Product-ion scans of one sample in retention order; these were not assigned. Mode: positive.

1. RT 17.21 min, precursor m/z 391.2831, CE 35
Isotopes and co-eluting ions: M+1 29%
<peaks>
279.8712 999
150.0456 585
148.9274 450
260.2894 450
301.9738 331
167.0817 84
347.7302 82
261.1563 60
</peaks>

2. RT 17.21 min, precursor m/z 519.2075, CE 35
<peaks>
281.1590 999
399.7615 595
320.9659 519
443.1160 479
503.0405 366
475.3913 289
445.5389 284
294.9775 247
510.0176 107
500.9082 107
</peaks>

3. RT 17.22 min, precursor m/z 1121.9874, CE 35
<peaks>
990.1409 999
878.2217 629
991.0175 412
890.0104 383
777.9832 298
1090.1674 125
766.7399 106
879.0305 104
764.1842 83
779.0179 80
443.1902 74
859.1813 73
790.2413 62
891.3870 56
791.2339 47
546.0488 47
666.1627 46
1037.1675 37
534.3790 36
996.4546 34
765.9242 28
858.0464 26
770.1033 23
</peaks>

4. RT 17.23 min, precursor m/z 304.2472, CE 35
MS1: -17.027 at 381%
<peaks>
262.8920 999
280.9432 392
263.8278 137
205.0717 99
276.0687 89
223.2030 43
276.9784 34
199.1047 30
145.1095 28
226.9697 24
281.7350 20
</peaks>

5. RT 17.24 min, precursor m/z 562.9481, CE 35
<peaks>
541.3660 999
468.9152 849
539.7466 730
545.0672 438
517.4621 346
558.6594 312
465.8937 143
507.4294 103
</peaks>

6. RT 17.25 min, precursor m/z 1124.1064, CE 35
<peaks>
993.1711 999
992.1058 921
1105.2408 513
918.2367 310
</peaks>

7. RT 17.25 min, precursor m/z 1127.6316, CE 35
<peaks>
1001.4967 999
</peaks>

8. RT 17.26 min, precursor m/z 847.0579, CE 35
<peaks>
837.9299 999
834.5042 573
641.0273 411
819.8788 287
828.4883 88
626.0639 77
</peaks>

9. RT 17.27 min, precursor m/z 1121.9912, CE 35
<peaks>
990.0527 999
878.1671 426
890.0797 345
990.8052 228
778.3536 115
666.3564 91
878.9698 87
766.0538 83
970.1747 66
870.0652 63
412.2304 46
651.8652 42
566.7474 41
908.2922 20
</peaks>

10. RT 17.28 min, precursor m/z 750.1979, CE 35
<peaks>
750.4377 999
749.7427 383
</peaks>

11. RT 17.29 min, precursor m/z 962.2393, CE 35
<peaks>
943.9605 999
931.2325 799
294.9612 196
</peaks>

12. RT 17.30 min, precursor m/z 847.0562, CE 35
<peaks>
805.4526 999
278.8779 645
295.3578 315
775.6221 140
</peaks>

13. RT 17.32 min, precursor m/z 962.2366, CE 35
<peaks>
943.5857 999
923.5698 741
796.6261 358
909.2903 336
463.3585 167
</peaks>

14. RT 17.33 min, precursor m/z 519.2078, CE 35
<peaks>
281.1281 999
478.9698 474
501.2745 402
269.0039 321
489.0117 171
477.5854 138
465.7813 136
482.8359 87
498.8835 82
492.1310 52
502.8950 43
</peaks>

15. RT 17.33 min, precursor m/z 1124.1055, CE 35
<peaks>
892.3032 999
891.3458 552
543.8761 441
1115.3868 431
758.4190 386
807.3757 131
780.1305 89
</peaks>

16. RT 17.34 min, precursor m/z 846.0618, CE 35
<peaks>
599.0367 999
257.1418 759
369.1414 718
</peaks>

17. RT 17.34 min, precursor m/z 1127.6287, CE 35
<peaks>
883.0530 999
1050.5802 75
330.4286 69
</peaks>

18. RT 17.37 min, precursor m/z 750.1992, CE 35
<peaks>
578.5591 999
</peaks>

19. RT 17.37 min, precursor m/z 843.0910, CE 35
<peaks>
825.5069 999
771.4688 548
606.9580 350
841.3561 174
</peaks>

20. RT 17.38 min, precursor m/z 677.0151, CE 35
<peaks>
494.3140 999
</peaks>

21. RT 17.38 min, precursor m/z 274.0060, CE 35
<peaks>
232.7473 999
255.9985 969
255.2308 710
163.2091 647
245.3092 589
202.0216 488
165.2028 463
217.1693 391
227.8990 350
246.1645 325
218.9096 306
171.1929 268
185.1693 266
259.2277 229
104.8911 215
136.0724 211
161.1690 210
132.9598 196
149.1727 177
109.8676 158
257.1668 158
177.1708 141
127.1114 109
141.0359 94
201.1369 86
175.1758 79
</peaks>

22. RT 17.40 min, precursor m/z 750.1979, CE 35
<peaks>
235.1422 999
702.7280 895
483.3262 111
</peaks>

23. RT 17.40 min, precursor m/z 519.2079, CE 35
<peaks>
500.8064 999
475.7556 955
486.9915 759
495.7985 688
505.8463 460
472.7277 298
490.5914 170
504.1617 116
502.8867 101
281.1713 90
</peaks>

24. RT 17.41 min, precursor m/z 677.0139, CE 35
<peaks>
658.6418 999
631.0882 609
664.7501 283
667.4578 272
379.1254 109
338.1113 101
</peaks>

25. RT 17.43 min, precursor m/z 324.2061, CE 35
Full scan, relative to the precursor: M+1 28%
<peaks>
268.1651 999
212.1949 24
</peaks>

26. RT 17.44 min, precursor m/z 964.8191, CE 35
<peaks>
911.1331 999
257.0176 407
947.1257 365
693.6534 350
957.3763 313
949.5506 275
</peaks>

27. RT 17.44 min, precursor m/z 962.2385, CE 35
<peaks>
912.6442 999
902.5568 294
603.6541 231
</peaks>

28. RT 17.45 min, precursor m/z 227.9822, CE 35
<peaks>
186.9162 999
</peaks>

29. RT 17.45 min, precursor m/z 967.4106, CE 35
<peaks>
945.2645 999
922.8262 177
948.5195 116
714.9400 91
585.2571 75
766.3640 65
</peaks>

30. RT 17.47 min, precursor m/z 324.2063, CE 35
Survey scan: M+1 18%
<peaks>
268.2154 999
212.1693 22
</peaks>

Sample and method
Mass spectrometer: LTQ-FT (Thermo Fisher Scientific)
Run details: blank injection
Title: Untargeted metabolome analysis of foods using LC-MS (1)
